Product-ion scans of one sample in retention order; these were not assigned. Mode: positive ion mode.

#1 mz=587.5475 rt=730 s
95.0867(146)
173.0178(172)
216.9224(117)
227.2007(98)
228.9178(102)
233.1721(102)
293.0486(100)
503.0633(100)
539.2668(100)
544.4355(98)
572.5303(103)
584.5840(102)
585.6190(128)
587.5461(1000)

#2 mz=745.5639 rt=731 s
167.1795(121)
185.1355(147)
189.0727(158)
189.1656(128)
211.0603(149)
238.9504(151)
436.2753(147)
573.5010(126)
630.5057(135)
633.4385(163)
634.4150(130)
636.4996(145)
743.5693(135)
745.5616(1000)

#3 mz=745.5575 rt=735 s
184.0729(93)
229.1484(66)
239.0569(94)
357.3498(78)
521.3135(75)
613.3853(65)
619.5281(60)
620.5352(58)
629.5103(63)
633.4297(203)
633.5713(84)
638.3587(57)
743.6224(57)
745.5565(1000)

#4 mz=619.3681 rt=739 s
96.0057(193)
107.0870(212)
235.8721(234)
264.2682(301)
387.2314(184)
391.9751(212)
395.2524(206)
442.1826(199)
540.0201(168)
542.3639(180)
559.4158(177)
616.5663(310)
617.5800(203)
619.3680(1000)

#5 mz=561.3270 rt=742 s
173.0831(130)
250.2474(121)
282.2844(246)
308.2982(119)
337.1577(149)
371.9383(142)
472.0912(135)
515.3154(198)
545.3959(133)
559.3801(816)
559.4332(207)
559.5162(509)
559.5747(181)
561.3269(1000)

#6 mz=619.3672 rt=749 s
264.2671(383)
264.3206(118)
282.2851(118)
291.9441(127)
357.1490(122)
369.2563(134)
393.9659(125)
477.9992(211)
491.3182(122)
559.5179(129)
600.7040(145)
616.5825(197)
617.3865(200)
619.3715(1000)

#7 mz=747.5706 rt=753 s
123.1210(63)
241.0683(60)
463.2146(59)
465.2343(59)
508.4213(86)
602.5146(73)
605.5472(96)
621.5231(72)
633.4388(126)
634.4445(59)
635.4468(122)
636.4500(64)
745.5598(224)
747.5714(1000)

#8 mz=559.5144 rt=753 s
84.9694(252)
90.9758(271)
106.9653(298)
226.9632(239)
261.0684(275)
301.1609(225)
515.3257(229)
516.3223(239)
525.2410(252)
530.2322(225)
533.9004(261)
538.0653(330)
557.5730(248)
559.5161(1000)

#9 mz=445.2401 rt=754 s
95.0826(141)
150.0269(134)
184.8944(159)
232.0952(136)
253.1989(129)
283.1421(141)
340.0869(122)
341.1883(281)
343.1929(143)
353.2215(186)
356.2504(127)
399.2329(170)
443.2833(190)
445.2396(1000)

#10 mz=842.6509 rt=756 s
117.0926(206)
222.0998(129)
226.2008(140)
286.8945(140)
309.2742(144)
336.1453(123)
501.8242(133)
604.9782(114)
676.4402(123)
785.5994(129)
825.6537(127)
840.6337(123)
840.7065(157)
842.6494(1000)

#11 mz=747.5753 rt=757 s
87.0473(26)
242.0700(64)
259.0820(35)
441.2048(28)
593.3926(26)
606.5604(36)
615.7875(26)
633.4503(30)
635.4534(97)
636.4448(48)
636.4991(28)
733.6822(26)
745.5598(111)
747.5754(1000)

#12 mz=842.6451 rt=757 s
115.0785(139)
159.1385(119)
203.1307(117)
279.0864(197)
282.1032(115)
297.1030(139)
298.0960(137)
365.1872(117)
457.3246(117)
632.1434(113)
707.4567(124)
798.4192(117)
840.6409(252)
842.6546(1000)

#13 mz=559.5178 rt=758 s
115.0379(184)
128.1185(166)
203.1270(179)
242.2990(166)
318.2209(182)
335.1566(134)
381.3122(226)
428.9733(161)
443.9817(155)
483.2738(137)
518.5533(163)
525.2972(134)
556.5936(140)
559.5162(1000)

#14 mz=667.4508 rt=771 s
87.0436(349)
200.1216(179)
247.2371(179)
264.2646(1000)
274.1897(221)
282.2785(381)
291.2218(216)
341.1970(253)
629.6024(290)
630.6189(246)
646.6111(339)
647.6215(258)
665.4773(184)
667.4427(179)

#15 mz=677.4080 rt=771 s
96.0465(254)
122.1043(203)
123.1191(221)
264.2745(180)
283.2727(227)
324.1987(207)
340.2925(162)
355.0772(195)
473.1450(174)
608.3755(168)
674.6235(260)
675.5425(227)
675.6746(201)
677.4105(1000)

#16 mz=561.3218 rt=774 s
174.0121(107)
177.1227(136)
196.8724(107)
263.1634(107)
281.2943(124)
286.1802(128)
310.3074(111)
457.2705(155)
515.3174(122)
558.5731(120)
559.3779(423)
559.5112(590)
559.6071(111)
561.3218(1000)

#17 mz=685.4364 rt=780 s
117.0960(32)
123.1148(25)
133.0843(26)
157.1188(24)
303.1037(29)
341.0266(25)
553.3405(48)
609.3979(42)
617.5107(76)
618.5085(35)
664.3708(29)
665.4631(33)
666.4527(26)
685.4370(1000)

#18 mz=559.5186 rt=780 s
139.0360(264)
206.1964(238)
222.9865(166)
251.1191(166)
303.2802(177)
378.9907(189)
432.0627(181)
457.2751(351)
515.3129(336)
519.3550(238)
556.5432(193)
557.4285(226)
557.5483(283)
559.5201(1000)

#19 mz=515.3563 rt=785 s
119.0835(159)
133.0890(193)
212.1014(153)
218.9210(151)
236.0771(151)
256.2585(264)
283.2646(284)
284.2781(213)
337.1580(190)
457.2659(168)
471.3319(142)
512.5152(264)
513.5079(355)
515.3559(1000)

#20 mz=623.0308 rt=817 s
149.0092(214)
266.9261(183)
331.9535(169)
336.9448(177)
393.9696(259)
413.9764(253)
415.9755(220)
455.9900(155)
475.9887(339)
477.9904(449)
540.0032(657)
541.0108(183)
558.0157(292)
623.0304(1000)

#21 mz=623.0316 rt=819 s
168.0385(139)
289.9442(160)
331.9556(234)
395.9749(160)
413.9811(217)
415.9742(180)
455.9825(201)
477.9897(156)
540.0061(684)
541.0086(325)
558.0113(356)
558.0870(130)
559.0200(145)
623.0309(1000)

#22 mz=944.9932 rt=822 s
311.0413(508)
362.9030(364)
623.0485(402)
684.3666(432)
750.6901(364)
798.5463(440)
802.3538(516)
807.1979(326)
812.9065(424)
819.1073(379)
821.2079(333)
852.3267(341)
905.9260(386)
945.0017(1000)

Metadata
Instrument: maXis
Preparation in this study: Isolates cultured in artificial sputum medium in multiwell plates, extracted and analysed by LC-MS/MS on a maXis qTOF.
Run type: pooled QC
Title: CF Strains ASM Media
Repository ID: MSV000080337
